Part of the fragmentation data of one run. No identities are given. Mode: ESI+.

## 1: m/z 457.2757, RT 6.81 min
103.0395/10;
125.0554/10;
136.9749/9;
150.0548/10;
150.9671/9;
158.9657/9;
163.0348/12;
172.0984/10;
208.9697/9;
211.0875/14;
226.1033/12;
254.0919/9;
268.1028/9;
270.3289/12;
354.8341/10;
357.1449/15;
358.9582/9;
405.7035/10;
431.1844/9;
435.2231/9;
439.2182/10;
457.2757/100

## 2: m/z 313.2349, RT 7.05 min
91.0540/75;
92.0594/18;
93.0612/5;
107.0629/6;
108.0640/6;
109.1020/5;
111.0105/5;
117.9424/6;
121.0274/8;
149.0250/83;
150.0283/12;
151.0256/5;
153.0889/100;
154.0899/14;
178.1733/5;
187.1175/5;
195.0793/5;
214.1002/8;
223.1340/5;
225.1447/7;
245.1086/5;
311.2527/8

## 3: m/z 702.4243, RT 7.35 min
123.0689/8;
133.0819/9;
139.0395/10;
172.0990/8;
195.0238/8;
205.1047/11;
233.2136/9;
261.0708/9;
327.2184/8;
344.8309/12;
357.1396/8;
367.2318/9;
413.1859/9;
421.2592/10;
452.0564/9;
457.1432/9;
463.2551/9;
472.1382/8;
565.7221/9;
644.1964/8;
699.7902/10;
702.4236/100

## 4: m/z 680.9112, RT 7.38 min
117.0524/28;
144.0780/24;
163.1591/25;
174.9978/22;
180.0867/20;
181.0859/21;
205.1020/29;
249.1375/21;
283.8305/21;
309.1566/20;
333.1616/22;
353.3115/29;
380.1841/22;
381.1888/22;
385.2646/25;
403.1845/20;
404.2631/21;
415.1729/20;
421.1820/22;
435.2812/20;
632.0529/22;
680.9127/100

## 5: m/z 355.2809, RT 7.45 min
95.0491/10;
99.0596/14;
103.0596/14;
111.9635/10;
114.0835/11;
115.0625/13;
124.0856/20;
142.9370/10;
148.0850/10;
155.1211/10;
172.0982/16;
177.0683/11;
178.0645/11;
181.1169/18;
213.9886/10;
254.1360/10;
258.2539/10;
272.1634/10;
282.1913/12;
331.2154/11;
341.2002/10;
355.2825/100

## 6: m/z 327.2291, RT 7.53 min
77.0039/15;
81.0690/10;
96.0949/12;
101.9505/14;
110.0719/11;
113.1025/11;
117.0373/10;
124.0458/11;
124.0872/25;
129.0217/12;
137.0959/10;
145.0724/10;
165.1147/16;
188.0844/10;
189.0098/10;
205.1076/14;
226.2229/11;
233.1013/11;
261.1211/11;
268.2579/11;
272.1067/11;
327.2265/100

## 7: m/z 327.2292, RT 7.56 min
57.9011/9;
84.9141/12;
95.0881/11;
109.1041/10;
124.0881/10;
130.9803/9;
132.0793/10;
135.1150/9;
142.1348/10;
148.0866/18;
149.1113/9;
151.1014/9;
155.0221/9;
163.0220/10;
172.9627/9;
182.1254/10;
186.2293/10;
201.1293/9;
207.1273/12;
212.1488/27;
230.1501/16;
327.2293/100

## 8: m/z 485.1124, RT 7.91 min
149.0530/16;
149.0991/15;
171.1060/14;
172.0984/69;
173.1327/16;
176.0935/14;
195.0805/14;
223.0641/18;
225.0415/26;
225.0637/25;
226.0535/17;
254.0993/58;
255.0911/15;
270.1163/13;
283.0474/24;
299.0581/21;
301.0621/15;
302.0648/16;
303.0707/20;
342.1816/13;
357.0667/22;
485.1114/100

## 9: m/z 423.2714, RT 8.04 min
106.0398/9;
121.1049/8;
141.0039/7;
170.9953/6;
171.1423/9;
199.0341/7;
211.1566/6;
217.0442/7;
239.0119/7;
274.9970/6;
295.2167/6;
323.2242/10;
335.1666/12;
340.8184/7;
353.1832/14;
355.1917/24;
356.1897/7;
361.1988/7;
394.4097/7;
421.2020/8;
421.2333/8;
423.2720/100

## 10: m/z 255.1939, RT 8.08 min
87.0456/14;
93.0575/4;
95.0859/4;
101.0598/4;
109.0999/5;
112.0758/9;
120.0807/100;
121.0849/12;
134.0948/6;
135.1034/10;
146.9582/5;
158.9404/4;
169.0906/9;
170.0950/28;
172.0980/7;
180.0765/7;
196.1127/27;
197.1151/5;
198.1159/7;
211.1366/4;
212.1431/7;
255.1941/23

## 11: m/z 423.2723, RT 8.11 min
95.0840/14;
109.0687/10;
114.0920/12;
137.0771/10;
165.0360/12;
171.1553/10;
174.9911/13;
177.1292/11;
186.9761/11;
199.0032/13;
200.9347/10;
229.0423/10;
283.0971/11;
320.1966/10;
331.2189/12;
337.1846/13;
353.1803/15;
355.1918/25;
375.2108/11;
420.2965/12;
421.1897/19;
423.2704/100

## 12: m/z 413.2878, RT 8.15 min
87.0433/11;
106.0664/11;
123.0909/15;
135.1149/10;
142.9370/10;
156.9714/10;
165.1663/11;
181.1580/8;
186.1169/8;
191.0048/10;
195.0654/9;
198.0059/8;
203.0879/9;
215.0981/12;
217.0152/10;
237.1650/10;
247.1516/9;
268.1689/12;
312.2067/8;
345.1742/10;
353.2780/8;
413.2865/100

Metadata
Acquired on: maXis
Study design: Bacillus subtilis and Bacillus pumilus were inoculated with maize seed coat in soil and agar, and the rhizosphere was extracted with 80% methanol. The design compares inoculated samples with an LB-only control and soil-and-agar background.
Run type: blank
Method: C18 column, positive mode, maXis
Study: 2015 10 05 BacilliInteractions
